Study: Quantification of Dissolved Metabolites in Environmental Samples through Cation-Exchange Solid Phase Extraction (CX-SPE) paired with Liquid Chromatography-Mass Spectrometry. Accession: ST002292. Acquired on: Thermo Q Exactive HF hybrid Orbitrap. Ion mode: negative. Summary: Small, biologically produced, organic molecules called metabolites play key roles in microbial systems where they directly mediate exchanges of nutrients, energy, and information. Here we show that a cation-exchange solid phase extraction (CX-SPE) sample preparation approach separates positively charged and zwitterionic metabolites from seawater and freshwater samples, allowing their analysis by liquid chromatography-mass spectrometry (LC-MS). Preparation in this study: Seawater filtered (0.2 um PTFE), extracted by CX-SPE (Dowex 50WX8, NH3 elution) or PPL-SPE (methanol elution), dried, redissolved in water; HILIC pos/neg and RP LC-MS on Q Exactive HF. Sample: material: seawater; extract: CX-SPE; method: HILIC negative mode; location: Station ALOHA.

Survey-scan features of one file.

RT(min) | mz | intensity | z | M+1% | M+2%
14.40 | 168.981 | 5.0e5 | - | - | -
14.42 | 155.988 | 5.8e6 | - | - | -
14.42 | 61.987 | 1.6e6 | - | - | -
14.42 | 222.968 | 9.9e5 | - | - | -
14.44 | 83.024 | 1.5e6 | - | - | -
14.44 | 65.013 | 8.0e5 | - | - | -
14.44 | 68.013 | 4.5e5 | - | - | -
14.45 | 200.986 | 6.0e7 | 1 | 7 | 4
14.45 | 80.964 | 7.9e5 | - | - | -
14.45 | 424.963 | 7.9e5 | 1 | 16 | 12
14.47 | 374.952 | 6.8e5 | - | - | -
14.73 | 288.950 | 5.4e5 | - | - | -
14.76 | 88.987 | 9.5e6 | 1 | 2 | 1
14.87 | 138.970 | 2.0e7 | 1 | 3 | 4
14.87 | 79.956 | 1.6e6 | - | - | -
14.92 | 106.040 | 1.0e7 | 1 | 5 | 1
14.92 | 107.035 | 3.2e6 | 1 | 4 | -
14.92 | 109.040 | 2.7e6 | 1 | 7 | -
14.92 | 83.024 | 2.6e6 | 1 | 4 | -
14.92 | 65.013 | 1.6e6 | - | - | -
14.92 | 91.029 | 1.6e6 | - | - | -
14.92 | 132.056 | 1.4e6 | - | - | -
14.92 | 68.013 | 9.4e5 | - | - | -
14.92 | 92.024 | 9.1e5 | - | - | -
14.92 | 66.009 | 8.8e5 | - | - | -
14.92 | 122.035 | 8.2e5 | - | - | -
14.92 | 131.035 | 7.9e5 | - | - | -
14.92 | 82.040 | 7.3e5 | - | - | -
14.92 | 236.938 | 6.9e5 | - | - | -
14.92 | 130.040 | 6.8e5 | - | - | -
14.92 | 134.035 | 6.5e5 | - | - | -
14.92 | 82.029 | 6.5e5 | - | - | -
14.92 | 105.045 | 6.0e5 | - | - | -
14.92 | 61.996 | 5.4e5 | - | - | -
14.92 | 90.009 | 5.3e5 | - | - | -
14.92 | 107.024 | 5.2e5 | - | - | -
14.92 | 150.067 | 5.1e5 | - | - | -
14.92 | 118.040 | 5.1e5 | - | - | -
14.92 | 171.067 | 4.9e5 | - | - | -
14.92 | 95.024 | 4.8e5 | - | - | -
14.92 | 110.035 | 4.6e5 | - | - | -
14.95 | 96.959 | 1.5e8 | 1 | 0 | 4
14.95 | 194.927 | 2.4e7 | - | - | -
14.95 | 196.923 | 1.9e6 | - | - | -
14.95 | 216.909 | 1.8e6 | - | - | -
14.95 | 97.958 | 1.1e6 | - | - | -
14.95 | 61.001 | 6.5e5 | - | - | -
14.97 | 118.941 | 4.0e6 | - | - | -
15.00 | 200.986 | 1.3e6 | 1 | 6 | -
15.02 | 174.937 | 1.2e6 | - | - | -
15.03 | 252.915 | 8.5e5 | - | - | -
15.12 | 216.981 | 2.1e6 | 1 | 7 | 4
15.23 | 95.979 | 6.5e5 | - | - | -
15.28 | 61.987 | 1.3e6 | - | - | -
15.40 | 172.957 | 1.1e6 | - | - | -
15.40 | 200.986 | 8.2e5 | - | - | -
15.66 | 122.035 | 4.5e5 | - | - | -
15.78 | 195.992 | 4.7e5 | - | - | -
15.89 | 61.987 | 1.3e6 | - | - | -
15.91 | 80.964 | 5.5e5 | - | - | -
16.02 | 61.987 | 1.3e6 | - | - | -
16.24 | 61.987 | 1.3e6 | - | - | -
16.38 | 135.944 | 9.8e5 | 1 | 4 | 36
16.65 | 61.987 | 1.2e6 | - | - | -
16.66 | 100.985 | 5.7e5 | - | - | -
16.79 | 100.985 | 5.8e5 | - | - | -
16.99 | 95.979 | 4.5e5 | - | - | -
17.01 | 100.985 | 5.6e5 | - | - | -
17.11 | 100.985 | 5.2e5 | - | - | -
17.21 | 61.987 | 1.2e6 | - | - | -
17.21 | 100.985 | 5.5e5 | - | - | -
17.25 | 116.928 | 2.6e6 | - | - | -
17.25 | 194.906 | 1.2e6 | - | - | -
17.45 | 80.964 | 8.0e5 | - | - | -
17.45 | 100.985 | 6.2e5 | - | - | -
17.65 | 61.987 | 1.2e6 | - | - | -
17.66 | 122.035 | 5.0e5 | - | - | -
17.80 | 122.035 | 4.8e5 | - | - | -
17.93 | 100.985 | 5.8e5 | - | - | -
17.94 | 95.979 | 4.9e5 | - | - | -
18.09 | 122.035 | 5.1e5 | - | - | -
18.29 | 61.987 | 1.2e6 | - | - | -
18.29 | 80.964 | 6.4e5 | - | - | -
18.30 | 100.985 | 5.9e5 | - | - | -
18.35 | 61.987 | 1.2e6 | - | - | -
18.45 | 61.987 | 1.2e6 | - | - | -
18.52 | 61.987 | 1.3e6 | - | - | -
18.70 | 122.035 | 6.2e5 | - | - | -
18.71 | 105.045 | 4.5e5 | - | - | -
18.84 | 61.987 | 1.1e6 | - | - | -
18.88 | 100.985 | 6.0e5 | - | - | -
19.02 | 100.985 | 6.2e5 | - | - | -
19.21 | 92.024 | 8.6e5 | 1 | 3 | -
19.22 | 106.040 | 8.2e6 | 1 | 6 | 1
19.22 | 107.035 | 3.0e6 | 1 | 4 | -
19.22 | 91.029 | 1.5e6 | - | - | -
19.22 | 131.036 | 8.6e5 | 1 | 6 | 27
19.22 | 122.035 | 8.4e5 | - | - | -
19.22 | 163.062 | 7.8e5 | - | - | -
19.22 | 134.035 | 7.0e5 | - | - | -
19.22 | 118.040 | 6.7e5 | - | - | -
19.22 | 105.045 | 6.6e5 | - | - | -
19.22 | 130.040 | 5.9e5 | - | - | -
19.22 | 81.045 | 5.3e5 | - | - | -
19.22 | 171.067 | 5.2e5 | - | - | -
19.22 | 175.062 | 5.1e5 | - | - | -
19.22 | 66.009 | 5.1e5 | - | - | -
19.22 | 82.040 | 5.0e5 | - | - | -
19.22 | 159.067 | 4.8e5 | 1 | 7 | -
19.22 | 90.009 | 4.6e5 | - | - | -
19.24 | 80.964 | 5.4e5 | - | - | -
19.52 | 61.987 | 1.2e6 | - | - | -
19.56 | 61.987 | 1.1e6 | - | - | -
19.69 | 95.979 | 5.0e5 | - | - | -
19.74 | 204.989 | 4.9e5 | 2 | 21 | -
19.89 | 61.987 | 1.2e6 | - | - | -
20.19 | 61.987 | 1.3e6 | - | - | -
20.48 | 162.960 | 7.0e5 | - | - | -
20.48 | 100.985 | 6.7e5 | - | - | -
20.50 | 109.040 | 2.4e6 | 1 | 6 | -
20.50 | 132.056 | 1.3e6 | - | - | -
20.50 | 61.987 | 1.3e6 | - | - | -
20.50 | 122.035 | 7.9e5 | - | - | -
20.50 | 120.056 | 6.7e5 | 1 | 9 | -
20.50 | 228.932 | 6.2e5 | - | - | -
20.71 | 61.987 | 1.1e6 | - | - | -
20.84 | 61.987 | 1.1e6 | - | - | -
21.02 | 61.987 | 1.1e6 | - | - | -
21.13 | 122.035 | 6.4e5 | - | - | -
21.16 | 135.944 | 5.6e5 | - | - | -
21.23 | 61.987 | 1.1e6 | - | - | -
21.25 | 120.056 | 6.6e5 | - | - | -
21.25 | 130.040 | 5.4e5 | - | - | -
21.46 | 80.964 | 6.9e5 | - | - | -
21.46 | 100.985 | 6.8e5 | - | - | -
21.47 | 61.987 | 1.1e6 | - | - | -
21.54 | 111.019 | 8.5e5 | - | - | -
